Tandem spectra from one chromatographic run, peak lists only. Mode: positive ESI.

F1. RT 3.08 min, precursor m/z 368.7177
Product m/z | Intensity
89.0566 | 1.00
133.0830 | 0.71
360.7145 | 0.69
177.1082 | 0.65
367.1667 | 0.60
111.0448 | 0.54
331.1841 | 0.44
338.1880 | 0.39
328.2361 | 0.33
359.1760 | 0.33
305.1671 | 0.29
155.0767 | 0.29
241.1270 | 0.29
350.1731 | 0.28
262.1562 | 0.28
217.1076 | 0.28
327.1994 | 0.28
248.0965 | 0.27
208.0974 | 0.26
350.2054 | 0.25
296.1583 | 0.24
233.1348 | 0.24
340.7090 | 0.24
349.1821 | 0.23
252.1285 | 0.23
309.1802 | 0.23
249.0373 | 0.22
239.1604 | 0.22

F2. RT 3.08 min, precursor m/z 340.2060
Product m/z | Intensity
133.0837 | 1.00
89.0582 | 0.82
177.1104 | 0.60
155.0968 | 0.23
221.1350 | 0.17
199.1235 | 0.12
178.1123 | 0.08
124.0785 | 0.08
283.1727 | 0.08
134.0870 | 0.06
175.0984 | 0.06
340.2081 | 0.06
265.1623 | 0.06
243.1516 | 0.06
87.0421 | 0.05
102.0655 | 0.04
309.1879 | 0.04
117.0898 | 0.04
168.1024 | 0.04
164.1085 | 0.03
91.0711 | 0.03
131.0699 | 0.03
297.1876 | 0.03

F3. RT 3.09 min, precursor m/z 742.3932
Product m/z | Intensity
742.4016 | 1.00
680.4117 | 0.11
288.1378 | 0.08
349.1924 | 0.08
195.1034 | 0.08
739.5828 | 0.07
141.0673 | 0.07
291.1389 | 0.07
484.3325 | 0.07
645.5931 | 0.06
693.6076 | 0.06
492.2134 | 0.06
439.2665 | 0.06
259.1654 | 0.06
310.1501 | 0.06
626.8974 | 0.06
738.4235 | 0.06
669.3239 | 0.06
147.0749 | 0.05
625.0317 | 0.05
737.3726 | 0.05
152.0498 | 0.05
448.2562 | 0.04
647.3220 | 0.04
306.1298 | 0.04
679.4122 | 0.04
485.1198 | 0.04
699.3565 | 0.04

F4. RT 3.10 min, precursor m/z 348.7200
Product m/z | Intensity
133.0829 | 1.00
89.0578 | 0.77
177.1086 | 0.60
340.2041 | 0.41
221.1328 | 0.22
155.0957 | 0.20
265.1609 | 0.19
134.0895 | 0.13
340.7114 | 0.13
199.1239 | 0.12
178.1148 | 0.10
144.0670 | 0.09
168.1148 | 0.08
252.1602 | 0.08
210.1133 | 0.07
219.1226 | 0.07
243.1483 | 0.07
222.1476 | 0.07
232.1224 | 0.07
87.0395 | 0.06
108.0788 | 0.06
188.0958 | 0.06
347.1685 | 0.06
283.1779 | 0.06
181.0621 | 0.06
151.0939 | 0.06
321.1231 | 0.05
195.1257 | 0.05

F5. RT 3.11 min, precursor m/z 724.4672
Product m/z | Intensity
724.4666 | 1.00
177.1111 | 0.11
133.0806 | 0.11
679.4170 | 0.04
89.0565 | 0.03
131.0676 | 0.03
184.1129 | 0.02
710.3179 | 0.02
510.3764 | 0.02
199.1413 | 0.02
265.1549 | 0.02
612.8334 | 0.02
680.4175 | 0.02
267.1669 | 0.02
538.3251 | 0.02
309.1895 | 0.02
204.1120 | 0.02
701.4163 | 0.02
688.2759 | 0.02
689.3384 | 0.02
219.1109 | 0.02
457.2737 | 0.02
370.2070 | 0.02
228.1174 | 0.02
517.1076 | 0.02
573.3546 | 0.02
371.2231 | 0.02
528.9694 | 0.02

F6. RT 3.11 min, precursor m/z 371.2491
Product m/z | Intensity
133.0827 | 1.00
369.1841 | 0.54
221.1474 | 0.53
133.0210 | 0.31
89.0475 | 0.29
351.1799 | 0.27
270.0986 | 0.23
337.1200 | 0.19
341.2068 | 0.18
327.1191 | 0.17
318.9930 | 0.15
350.2228 | 0.12
177.1545 | 0.12
261.1606 | 0.07

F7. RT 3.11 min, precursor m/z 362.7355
Product m/z | Intensity
89.0566 | 1.00
103.0383 | 0.56
361.2193 | 0.53
177.1083 | 0.37
133.0837 | 0.36
155.0675 | 0.20
265.1411 | 0.20
138.1100 | 0.17
221.1320 | 0.16
361.1794 | 0.16
288.1571 | 0.15
308.1766 | 0.15
310.8893 | 0.15
361.1219 | 0.14
274.9998 | 0.14
90.0644 | 0.13
220.1530 | 0.12
135.0829 | 0.11
279.1374 | 0.10
307.0871 | 0.07
237.1084 | 0.07
133.1093 | 0.05
179.9764 | 0.05
358.2397 | 0.04
135.9951 | 0.03

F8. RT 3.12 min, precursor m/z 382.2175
Product m/z | Intensity
133.0842 | 1.00
89.0583 | 0.94
177.1096 | 0.44
219.1219 | 0.34
99.0429 | 0.18
155.0688 | 0.17
305.1594 | 0.17
382.2148 | 0.15
134.0890 | 0.13
111.0443 | 0.13
241.1350 | 0.12
173.0795 | 0.12
327.2024 | 0.12
199.0958 | 0.11
285.1591 | 0.11
195.1262 | 0.10
87.0418 | 0.09
129.0513 | 0.09
144.0759 | 0.09
283.1770 | 0.09
221.1358 | 0.08
261.1331 | 0.08
175.0948 | 0.07
239.1481 | 0.07
197.1055 | 0.07
349.1846 | 0.06
263.1458 | 0.06
166.0888 | 0.06

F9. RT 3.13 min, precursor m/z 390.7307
Product m/z | Intensity
133.0830 | 1.00
89.0568 | 0.81
382.2247 | 0.36
177.1074 | 0.32
382.7213 | 0.30
263.1458 | 0.27
305.1544 | 0.26
241.1286 | 0.24
87.0417 | 0.21
129.0531 | 0.20
307.1688 | 0.18
217.1018 | 0.16
175.0949 | 0.15
283.1728 | 0.15
285.1560 | 0.14
173.0778 | 0.13
349.1805 | 0.13
132.0760 | 0.13
261.1257 | 0.12
347.1730 | 0.12
99.0415 | 0.12
155.0657 | 0.12
219.1204 | 0.11
262.1796 | 0.10
243.1150 | 0.10
156.1010 | 0.10
139.0776 | 0.10
371.2239 | 0.09

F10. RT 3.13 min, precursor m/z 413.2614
Product m/z | Intensity
397.7455 | 1.00
228.1170 | 0.91
381.1909 | 0.86
155.0703 | 0.73
392.1877 | 0.68
397.1958 | 0.59
336.1910 | 0.57
277.0960 | 0.56
233.0675 | 0.52
394.2386 | 0.51
337.6721 | 0.50
133.0846 | 0.47
380.2295 | 0.43
189.0429 | 0.42
350.2145 | 0.42
382.2340 | 0.40
87.0414 | 0.39
111.0441 | 0.39
219.1223 | 0.36
89.0621 | 0.35
235.1129 | 0.35
248.0535 | 0.33
329.1648 | 0.31
243.1238 | 0.31
375.9726 | 0.30
177.1138 | 0.29
191.1301 | 0.29
178.1145 | 0.29

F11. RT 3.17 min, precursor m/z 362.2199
Product m/z | Intensity
133.0835 | 1.00
89.0575 | 0.77
177.1091 | 0.36
155.0979 | 0.12
199.1189 | 0.12
221.1369 | 0.10
362.2209 | 0.09
102.0694 | 0.08
243.1441 | 0.07
124.0770 | 0.06
219.1198 | 0.06
178.1122 | 0.05
135.0988 | 0.05
87.0435 | 0.05
146.0903 | 0.05
309.1850 | 0.05
107.0727 | 0.04
164.0995 | 0.04
131.0660 | 0.04
265.1511 | 0.04
134.0863 | 0.04
327.1908 | 0.04
222.1364 | 0.04
175.0980 | 0.03

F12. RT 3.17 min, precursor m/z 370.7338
Product m/z | Intensity
133.0837 | 1.00
362.2177 | 0.26
177.1078 | 0.17
89.0579 | 0.17
265.1588 | 0.15
221.1346 | 0.10
362.7157 | 0.09
155.0941 | 0.07
310.2006 | 0.07
131.0687 | 0.07
340.2074 | 0.07
232.1360 | 0.07
307.1769 | 0.06
168.1053 | 0.06
243.1444 | 0.06
239.1500 | 0.06
133.1088 | 0.06
177.1526 | 0.05
245.0588 | 0.05
261.1193 | 0.05
188.0516 | 0.05
363.2207 | 0.05
219.1225 | 0.05
189.0435 | 0.05
335.0915 | 0.05
187.1163 | 0.05
342.2223 | 0.04
175.0889 | 0.04

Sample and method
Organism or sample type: Homo sapiens
Mass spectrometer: maXis
Preparation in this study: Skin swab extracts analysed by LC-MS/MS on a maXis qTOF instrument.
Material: skin swab extract
Dataset: skin swabs
Keywords: skin swabs, lesions
Repository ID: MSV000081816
